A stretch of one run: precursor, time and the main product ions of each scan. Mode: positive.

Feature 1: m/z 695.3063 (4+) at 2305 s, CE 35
655.333:18 659.619:34 662.975:6 683.796:5 684.428:12 773.362:5 778.821:39 811.254:8 813.208:8 817.045:100 873.097:5 879.114:86 883.566:26 898.056:16

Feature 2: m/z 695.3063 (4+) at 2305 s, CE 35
655.389:12 659.788:43 684.345:18 778.506:18 779.309:21 813.048:6 816.994:66 817.801:43 873.418:5 878.606:8 879.430:100 882.981:6 883.737:25 898.220:16

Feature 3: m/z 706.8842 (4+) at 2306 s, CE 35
647.956:26 665.721:81 692.901:9 696.960:21 750.842:47 812.080:10 820.953:42 863.577:89 887.274:100 1909.183:15 1944.285:15 1967.344:10 1973.068:23 1979.106:11

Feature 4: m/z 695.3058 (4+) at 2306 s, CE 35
655.474:20 659.703:36 663.144:5 684.366:12 778.598:26 779.268:15 817.174:92 873.412:6 878.512:8 879.274:100 883.076:6 883.707:22 898.003:14 898.635:7

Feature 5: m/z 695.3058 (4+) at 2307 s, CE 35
655.381:21 659.589:28 684.362:11 778.746:33 813.060:4 817.058:70 873.268:5 879.044:100 883.501:18 898.134:17 1976.919:5

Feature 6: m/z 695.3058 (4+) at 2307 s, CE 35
655.416:15 659.691:62 778.644:31 779.367:26 813.091:11 816.949:86 817.592:62 873.666:11 879.015:100 879.653:71 883.329:27 884.126:25 898.234:27 1968.550:24

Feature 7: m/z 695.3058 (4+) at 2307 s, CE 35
655.405:18 659.748:51 684.389:14 778.899:45 811.230:11 817.150:87 817.984:21 873.404:9 879.128:100 879.948:23 883.266:14 883.913:15 898.146:12 1966.712:9

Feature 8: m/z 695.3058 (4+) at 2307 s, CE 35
655.362:16 656.110:10 659.868:88 684.408:24 778.815:59 779.627:23 816.975:84 817.737:95 873.102:9 879.012:100 879.814:93 883.526:49 884.380:17 898.210:19

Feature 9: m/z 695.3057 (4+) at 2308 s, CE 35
655.381:20 659.654:37 662.977:6 684.439:12 778.815:34 811.235:7 813.070:7 817.038:95 873.291:8 879.080:100 883.526:26 898.034:18 1986.770:9 1990.326:5

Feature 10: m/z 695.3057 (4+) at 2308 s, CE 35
655.497:22 659.802:36 684.492:15 773.144:6 778.841:31 779.667:8 817.123:70 817.902:26 879.205:100 879.993:22 883.370:14 884.084:19 898.112:12 898.989:6

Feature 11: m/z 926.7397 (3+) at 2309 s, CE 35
778.749:17 877.315:16 879.143:21 883.547:58 915.518:22 1104.368:50 1138.858:14 1167.411:100 1168.120:29 1210.200:16 1218.847:75 1219.598:26 1224.544:18 1225.333:28

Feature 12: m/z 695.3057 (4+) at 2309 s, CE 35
655.565:16 659.237:26 659.965:45 684.350:18 778.722:39 779.372:18 817.126:100 817.959:29 877.681:8 878.976:64 879.758:96 883.587:36 884.317:9 898.358:21

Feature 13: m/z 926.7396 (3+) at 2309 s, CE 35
878.943:19 883.325:35 884.029:23 915.467:28 1104.324:36 1105.238:20 1167.411:100 1168.272:41 1210.223:17 1218.855:62 1219.930:22 1224.878:27 1225.770:16 1999.471:28

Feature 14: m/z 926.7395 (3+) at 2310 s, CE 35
778.752:17 873.485:14 883.648:36 912.289:24 915.365:20 1104.419:41 1105.340:20 1167.422:100 1168.250:43 1218.937:73 1219.890:35 1225.328:15 1982.559:38 1994.500:56

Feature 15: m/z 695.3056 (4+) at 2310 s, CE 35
655.503:15 659.771:32 663.060:7 684.456:13 778.849:32 817.074:71 817.958:25 873.172:8 878.620:15 879.549:100 883.244:11 883.880:11 898.177:12 898.924:6

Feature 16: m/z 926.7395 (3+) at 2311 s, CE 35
879.291:17 883.293:37 883.940:16 915.123:21 1104.281:30 1105.154:19 1167.386:100 1168.215:33 1209.939:14 1218.594:41 1219.303:74 1224.883:27 1943.906:17 1976.420:19

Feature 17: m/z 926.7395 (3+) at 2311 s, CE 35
778.612:21 879.053:20 883.407:51 906.033:18 911.977:17 915.293:21 1095.427:14 1104.262:52 1158.463:17 1167.123:60 1167.771:60 1218.891:100 1224.898:30 1956.777:29

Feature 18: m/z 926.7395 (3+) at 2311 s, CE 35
778.944:22 879.147:27 883.580:58 884.351:27 915.798:38 1104.410:30 1105.086:32 1167.464:100 1168.340:67 1218.959:74 1219.909:48 1225.202:23 1972.282:41 1992.911:47

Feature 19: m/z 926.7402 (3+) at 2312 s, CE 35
778.762:20 883.703:46 889.499:16 915.437:26 1104.399:39 1105.066:15 1167.362:100 1168.332:47 1218.875:58 1219.611:28 1224.938:31 1225.985:15 1978.015:55 1994.837:24

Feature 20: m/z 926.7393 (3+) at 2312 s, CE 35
877.777:13 879.148:23 883.507:44 911.927:20 915.253:22 1104.357:41 1167.391:100 1168.145:26 1210.531:13 1218.575:35 1219.362:71 1224.816:31 1225.734:13 1920.344:26

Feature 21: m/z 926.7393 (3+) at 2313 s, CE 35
879.085:18 883.407:33 889.385:11 911.821:12 915.299:20 1104.357:33 1138.731:13 1158.579:16 1167.349:100 1210.115:16 1216.132:7 1218.841:73 1224.867:30 1898.668:9

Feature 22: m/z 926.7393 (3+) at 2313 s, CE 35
778.788:26 873.645:20 883.432:37 884.147:22 915.448:47 1104.387:47 1158.938:19 1167.455:100 1168.444:77 1218.851:83 1219.869:49 1224.881:24 1225.833:30 1950.868:19

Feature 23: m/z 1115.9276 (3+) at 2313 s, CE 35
840.599:44 963.107:58 1017.768:55 1253.645:100 1254.260:29 1398.063:37 1408.286:74 1421.761:36 1926.373:80 1956.053:76 1957.182:36 1994.112:40 1996.684:59 1999.498:30

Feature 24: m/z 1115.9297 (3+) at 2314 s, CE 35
551.388:16 840.414:33 963.012:20 1017.727:51 1165.006:18 1253.689:100 1358.819:13 1398.274:19 1408.314:49 1421.795:26 1472.243:17 1888.006:31 1941.572:79 1955.707:23

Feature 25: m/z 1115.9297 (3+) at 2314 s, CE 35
551.378:11 840.439:36 963.225:27 1017.641:29 1165.352:13 1253.918:100 1358.985:13 1398.043:9 1398.690:13 1408.580:45 1421.652:17 1472.627:15 1600.781:9 1996.122:8

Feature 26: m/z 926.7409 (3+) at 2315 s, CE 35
779.004:20 877.507:16 879.442:16 883.448:45 884.208:17 915.576:38 1104.407:38 1105.353:21 1167.424:100 1168.351:50 1218.903:60 1219.769:47 1225.327:17 1987.184:53

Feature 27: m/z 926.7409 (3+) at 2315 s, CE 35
778.534:26 873.766:31 879.199:23 883.230:43 901.006:26 915.577:32 1104.297:43 1158.370:25 1167.109:81 1167.844:67 1209.902:23 1218.883:100 1224.737:63 1953.789:29

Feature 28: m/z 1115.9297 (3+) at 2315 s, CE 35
1097.683:44 1906.993:23 1944.253:27 1947.012:31 1952.902:31 1962.053:45 1970.662:28 1971.780:31 1981.360:36 1990.376:100 1991.453:31 1994.774:24 1998.182:24 1999.415:57

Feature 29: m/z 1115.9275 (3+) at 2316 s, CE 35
551.566:17 840.517:47 963.241:27 1017.701:39 1165.172:18 1204.217:19 1253.706:100 1254.476:14 1398.238:32 1408.290:40 1421.690:15 1898.065:14 1977.361:15 1998.243:16

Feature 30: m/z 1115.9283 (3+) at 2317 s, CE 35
551.434:12 840.500:49 963.207:31 1017.751:39 1165.157:12 1204.215:10 1253.915:100 1358.587:12 1398.186:20 1398.804:14 1408.557:61 1421.790:18 1472.632:15 1536.567:10

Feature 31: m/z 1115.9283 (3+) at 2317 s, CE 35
840.513:43 841.542:11 963.383:27 1017.680:32 1018.628:12 1165.349:11 1204.570:12 1254.051:100 1254.855:17 1398.451:20 1399.182:13 1408.696:47 1409.425:11 1421.624:14

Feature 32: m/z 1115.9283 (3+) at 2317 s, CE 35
1027.031:15 1094.105:13 1097.738:20 1212.765:15 1882.872:17 1895.994:100 1952.547:12 1969.465:23 1974.150:27 1977.326:40 1983.285:11 1991.255:20 1994.213:15 1999.930:19

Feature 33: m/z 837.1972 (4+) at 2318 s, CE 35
551.410:23 803.197:27 823.635:19 939.412:22 963.147:23 1017.655:18 1067.498:35 1204.407:25 1253.915:67 1942.970:31 1976.474:20 1988.249:100 1992.091:20 1995.179:43

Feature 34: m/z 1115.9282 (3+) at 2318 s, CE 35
551.519:12 840.430:44 963.266:29 1017.661:41 1165.227:15 1253.963:100 1358.756:15 1398.235:25 1408.535:63 1421.661:26 1472.611:21 1489.655:11 1982.083:13 1991.526:40

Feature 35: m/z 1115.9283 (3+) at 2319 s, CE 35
1021.493:19 1043.361:19 1097.563:43 1098.880:29 1160.082:20 1213.909:21 1869.098:84 1875.223:100 1885.865:26 1899.981:25 1907.327:32 1917.228:23 1955.797:23 1990.802:22

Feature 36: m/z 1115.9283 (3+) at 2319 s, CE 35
551.477:15 840.436:48 841.436:20 963.304:29 1017.625:42 1018.697:15 1254.039:100 1254.776:18 1359.098:17 1398.583:33 1408.374:21 1409.030:58 1421.666:15 1422.655:21

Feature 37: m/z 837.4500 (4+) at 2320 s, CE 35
793.044:5 796.754:7 809.632:7 819.237:5 823.304:14 949.778:5 1863.450:7 1892.019:7 1953.673:100 1984.699:19 1987.754:36 1989.763:26 1991.368:5 1996.051:9

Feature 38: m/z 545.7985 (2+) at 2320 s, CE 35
443.794:8 474.415:6 479.322:7 484.370:12 490.771:5 493.399:100 536.857:9 617.379:4 771.500:8 886.580:9

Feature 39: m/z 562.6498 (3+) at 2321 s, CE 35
428.361:72 445.276:14 463.249:24 507.338:12 516.441:25 527.400:21 545.289:14 550.995:9 580.477:36 620.907:34 630.003:100 655.541:34 726.605:13 960.578:17

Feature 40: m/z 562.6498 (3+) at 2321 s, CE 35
428.354:65 429.426:10 445.233:10 463.342:13 480.844:11 516.192:16 527.489:17 545.404:10 580.532:28 620.820:26 630.033:100 655.522:30 726.542:12 960.548:11

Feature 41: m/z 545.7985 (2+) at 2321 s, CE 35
443.773:6 474.300:4 479.360:7 484.411:14 490.830:9 493.304:100 493.918:14 536.200:8 537.006:11 617.400:5 660.114:8 771.516:9 886.584:12

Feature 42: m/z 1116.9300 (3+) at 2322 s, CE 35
551.491:14 840.508:42 841.592:13 963.429:32 1017.595:34 1018.731:19 1254.184:100 1398.323:17 1399.058:11 1408.677:39 1409.349:15 1421.603:16 1422.637:15 1536.951:13

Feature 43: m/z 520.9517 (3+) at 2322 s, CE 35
464.506:100 597.533:10 613.361:7 634.449:6 696.209:60

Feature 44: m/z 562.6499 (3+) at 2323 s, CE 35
428.335:66 445.237:13 463.215:24 507.353:11 516.263:23 527.459:19 545.192:14 580.328:25 615.798:9 620.998:32 630.023:100 655.468:33 726.525:13 960.550:14

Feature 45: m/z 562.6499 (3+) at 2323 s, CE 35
428.369:66 463.203:13 471.771:11 480.906:16 507.386:18 516.534:27 527.487:18 580.566:27 616.101:10 621.079:32 630.033:100 655.466:29 726.604:12 960.613:10

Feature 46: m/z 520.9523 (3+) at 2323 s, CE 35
464.507:100 597.464:10 634.394:7 696.159:55

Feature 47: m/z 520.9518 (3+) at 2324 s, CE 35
391.315:5 464.438:100 597.285:10 597.950:7 613.366:4 634.490:8 696.035:57 804.767:4

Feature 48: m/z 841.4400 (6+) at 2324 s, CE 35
794.167:9 795.049:9 797.664:38 829.963:11 885.684:11 889.047:26 904.921:9 908.410:32 911.776:100 934.399:17 957.203:24 980.074:11 982.296:12 1962.049:12

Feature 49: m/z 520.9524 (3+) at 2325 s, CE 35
464.443:100 597.392:15 613.247:5 634.447:7 696.064:55

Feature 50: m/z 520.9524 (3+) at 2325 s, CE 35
464.473:100 465.335:6 597.479:13 634.360:5 696.156:44

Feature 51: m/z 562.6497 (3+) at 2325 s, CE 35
428.372:80 445.204:22 463.305:31 507.326:21 516.363:33 527.421:27 545.297:16 580.298:31 621.118:42 629.867:100 630.509:26 655.539:45 726.484:21 960.544:22

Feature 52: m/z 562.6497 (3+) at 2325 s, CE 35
428.418:58 463.307:15 472.005:9 480.798:8 507.381:15 516.279:18 527.524:13 580.526:28 615.977:11 621.062:28 630.108:100 655.550:23 726.528:8 960.600:10

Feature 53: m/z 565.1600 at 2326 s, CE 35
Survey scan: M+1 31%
427.197:4 445.194:10 457.256:13 469.222:24 481.315:7 499.163:36 507.695:28 508.350:11 511.221:12 529.156:25 547.161:100

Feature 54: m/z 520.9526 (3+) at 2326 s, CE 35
391.354:4 464.424:100 569.236:5 597.589:21 634.400:6 695.929:44 696.588:10

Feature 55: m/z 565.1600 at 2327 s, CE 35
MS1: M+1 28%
427.251:5 445.256:9 457.212:13 469.176:21 481.244:7 499.217:38 507.316:4 507.944:22 511.126:9 529.259:26 547.151:100

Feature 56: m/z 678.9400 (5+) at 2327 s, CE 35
643.613:43 644.286:21 666.557:19 747.679:53 770.291:59 789.310:41 793.734:58 811.030:45 815.600:46 891.331:100 892.297:36 959.303:29 1958.533:48 1985.997:26

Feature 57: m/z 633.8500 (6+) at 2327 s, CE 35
519.141:28 564.007:14 570.277:18 578.029:21 648.999:31 668.063:100 691.810:48 700.897:13 724.992:22 729.481:17 784.608:16 863.752:33 1976.631:15 1996.839:40

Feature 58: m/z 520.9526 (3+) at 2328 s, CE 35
464.580:100 634.354:5 696.177:53 697.106:8

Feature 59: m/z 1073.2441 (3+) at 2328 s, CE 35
712.519:31 963.118:18 1017.573:30 1018.611:11 1055.918:15 1245.504:9 1253.932:100 1293.709:16 1334.244:13 1408.624:59 1472.638:23 1980.916:26 1987.387:25 1989.255:12

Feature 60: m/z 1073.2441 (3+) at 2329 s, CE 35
712.409:25 1017.763:43 1253.695:100 1293.792:18 1334.146:25 1408.244:65 1472.405:25 1536.487:17 1931.598:60 1953.103:52 1957.125:18 1972.928:31 1989.201:26 1992.666:33

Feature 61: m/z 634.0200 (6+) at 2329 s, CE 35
501.390:22 519.096:23 577.952:17 647.206:15 648.816:11 668.104:100 691.795:33 700.947:16 724.963:16 729.592:30 809.745:12 863.768:40 1926.411:11 1944.229:15

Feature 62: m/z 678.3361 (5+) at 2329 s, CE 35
643.802:43 666.656:21 668.047:33 747.873:69 770.466:73 788.788:23 789.573:28 793.922:55 811.060:61 815.607:55 891.264:100 892.289:43 953.302:19 959.035:16

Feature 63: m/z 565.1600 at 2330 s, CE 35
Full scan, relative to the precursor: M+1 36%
427.165:6 445.260:8 457.239:13 469.225:18 481.230:8 499.154:31 507.768:11 511.174:9 529.169:32 547.145:100 552.773:6

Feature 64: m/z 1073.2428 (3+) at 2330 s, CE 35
712.443:34 963.270:22 1017.638:40 1253.785:100 1334.170:42 1358.889:25 1408.256:60 1939.660:21 1949.757:29 1953.174:38 1980.181:22 1983.873:23 1994.244:20 1999.742:25

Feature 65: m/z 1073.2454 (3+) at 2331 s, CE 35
551.483:15 712.456:33 963.274:19 1017.690:32 1018.738:11 1204.581:9 1253.903:100 1293.776:17 1334.373:24 1358.892:13 1408.596:78 1472.477:16 1985.574:9 1987.335:35

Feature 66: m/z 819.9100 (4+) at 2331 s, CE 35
783.295:22 786.864:89 789.168:24 793.890:100 804.117:22 804.854:36 808.773:39 983.326:37 992.581:75 993.351:31 1060.853:35 1976.933:21 1977.881:76 1984.137:20

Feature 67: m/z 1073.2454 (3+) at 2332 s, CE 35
712.434:20 963.404:13 1017.676:21 1254.031:57 1254.676:19 1334.451:19 1408.733:42 1409.387:21 1472.916:23 1948.987:57 1974.951:35 1979.673:100 1993.323:23 1995.595:24

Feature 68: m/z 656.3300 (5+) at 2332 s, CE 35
626.167:60 627.545:11 631.674:96 635.133:19 643.731:19 647.046:12 691.236:19 740.249:21 789.328:93 793.815:87 888.862:11 915.227:63 921.411:100 1993.677:14

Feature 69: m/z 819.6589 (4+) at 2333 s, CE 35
769.736:23 782.653:25 786.872:95 789.236:45 793.479:35 794.130:53 804.336:26 805.414:22 808.833:71 959.010:20 982.949:28 983.818:29 992.898:100 1060.829:39

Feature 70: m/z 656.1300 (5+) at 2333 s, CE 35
626.075:40 628.037:12 631.675:100 635.342:21 645.319:15 646.960:14 789.247:84 791.100:13 793.757:78 795.527:12 915.139:62 921.159:83 1987.151:13 1992.094:14

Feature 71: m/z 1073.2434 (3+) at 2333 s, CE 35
551.395:11 712.363:35 963.320:23 1017.631:32 1018.762:10 1204.443:11 1253.895:100 1293.573:18 1334.060:9 1334.685:15 1358.955:21 1408.508:59 1472.533:23 1958.720:26

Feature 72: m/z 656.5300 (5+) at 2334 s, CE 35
244.732:11 626.189:58 627.982:10 631.738:100 635.336:23 647.115:12 691.300:15 740.385:12 789.433:65 791.236:24 793.881:75 915.255:43 921.090:66 921.702:32

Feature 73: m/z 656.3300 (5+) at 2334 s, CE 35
626.074:57 631.696:100 635.369:20 643.843:11 691.114:11 740.462:12 744.562:10 784.834:12 789.428:69 793.880:69 915.070:21 915.753:15 921.077:54 921.834:20

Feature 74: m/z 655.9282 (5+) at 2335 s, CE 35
244.775:11 626.118:44 627.976:10 631.681:100 635.276:14 645.587:17 691.126:14 789.330:62 791.348:11 793.839:62 915.233:47 921.242:76 1957.181:13 1986.730:17

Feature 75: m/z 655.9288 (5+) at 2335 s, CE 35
626.067:59 631.580:100 635.373:21 643.637:12 645.227:14 647.006:20 691.171:21 740.279:22 744.770:11 789.253:81 791.040:21 793.714:82 915.141:45 921.174:100

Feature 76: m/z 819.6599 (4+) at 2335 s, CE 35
737.790:28 769.580:29 787.077:69 789.282:30 793.920:91 804.571:19 808.787:47 809.477:40 811.081:31 983.365:66 986.630:25 992.853:100 1060.872:24 1965.880:25

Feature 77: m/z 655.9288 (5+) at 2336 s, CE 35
626.252:53 631.743:95 635.377:20 647.344:16 691.355:18 740.281:17 789.405:80 791.364:17 793.954:100 915.070:32 915.795:24 920.869:33 921.567:56 1991.645:16

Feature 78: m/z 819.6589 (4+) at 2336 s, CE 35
786.771:72 787.775:21 794.073:100 804.737:30 808.904:62 959.709:30 983.224:40 984.165:20 986.940:17 992.654:86 993.524:22 1060.842:39 1928.103:16 1973.452:36

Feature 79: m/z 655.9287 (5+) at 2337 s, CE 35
626.000:61 627.928:12 631.574:100 635.302:18 647.017:19 691.201:15 740.195:18 784.699:13 789.249:78 791.238:26 793.794:98 915.158:51 921.196:79 1997.932:52

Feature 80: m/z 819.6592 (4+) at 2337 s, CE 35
786.677:66 787.346:72 789.515:58 793.577:78 794.181:95 804.963:42 808.735:51 809.463:58 959.627:40 983.626:73 986.946:56 992.457:94 993.140:100 1060.838:47

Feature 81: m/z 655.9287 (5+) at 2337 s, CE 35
626.126:58 631.676:100 635.295:21 645.456:13 647.382:14 691.283:14 789.478:72 791.115:11 793.391:11 793.991:79 915.397:39 920.805:23 921.521:51 1977.985:11

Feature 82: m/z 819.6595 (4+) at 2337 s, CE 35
769.490:20 786.849:62 789.345:27 793.502:37 794.204:56 804.691:27 808.629:34 809.333:40 977.872:17 983.228:34 984.007:28 992.831:100 993.747:25 1060.713:29

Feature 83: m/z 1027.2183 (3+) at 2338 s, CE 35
584.487:21 1006.853:24 1248.671:100 1353.745:15 1403.336:73 1467.448:21 1945.682:35 1953.486:17 1969.435:40 1971.131:16 1983.794:20 1986.538:18 1990.547:22 1992.874:15

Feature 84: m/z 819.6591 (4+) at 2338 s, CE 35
786.596:30 787.250:51 789.451:37 793.763:65 804.651:45 809.054:57 959.702:21 983.487:56 986.685:18 992.576:59 993.463:35 1060.871:31 1975.018:100 1984.635:39

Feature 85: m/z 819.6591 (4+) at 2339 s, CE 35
769.288:27 782.840:35 786.973:65 789.273:23 793.615:55 794.255:87 808.682:37 809.418:46 959.560:29 983.733:53 986.756:22 992.602:100 993.521:40 1060.848:41

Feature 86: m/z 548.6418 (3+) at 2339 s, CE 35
428.369:23 454.600:7 518.469:13 531.155:9 537.378:12 568.410:7 606.443:10 609.013:23 642.123:8 655.485:9 699.700:100 717.932:12 718.609:10 746.698:9

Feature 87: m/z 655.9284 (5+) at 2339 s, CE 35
625.999:45 631.539:100 635.211:11 643.173:12 647.018:12 691.053:16 740.240:11 744.685:12 789.176:56 793.640:65 915.071:49 921.122:77 1967.850:15 1986.222:44

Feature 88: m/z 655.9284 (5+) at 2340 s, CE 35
626.201:50 631.741:100 635.420:24 643.948:12 647.317:17 740.446:13 782.532:11 789.445:98 791.685:19 793.385:12 794.064:78 915.373:55 921.350:76 1992.959:41

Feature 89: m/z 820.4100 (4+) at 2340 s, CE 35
782.638:28 787.063:84 789.228:20 793.905:100 804.774:29 808.751:55 809.736:37 977.664:24 983.080:24 983.762:22 986.908:21 992.447:44 993.222:58 1060.484:25

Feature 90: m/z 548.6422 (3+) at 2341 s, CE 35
428.363:17 518.583:9 527.557:6 537.327:5 538.172:5 568.415:5 598.521:5 606.425:7 609.091:22 655.507:10 690.821:5 699.661:100 717.967:6 718.666:8

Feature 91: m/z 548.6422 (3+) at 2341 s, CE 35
247.057:6 428.363:18 454.543:4 527.524:5 559.434:5 598.670:6 609.069:18 642.235:9 655.470:12 690.441:5 699.794:100 718.425:7

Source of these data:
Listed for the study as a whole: food metagenome, blank sample
Acquired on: LTQ-FT (Thermo Fisher Scientific)
Sample: organism: food metagenome; food: Bread
Project: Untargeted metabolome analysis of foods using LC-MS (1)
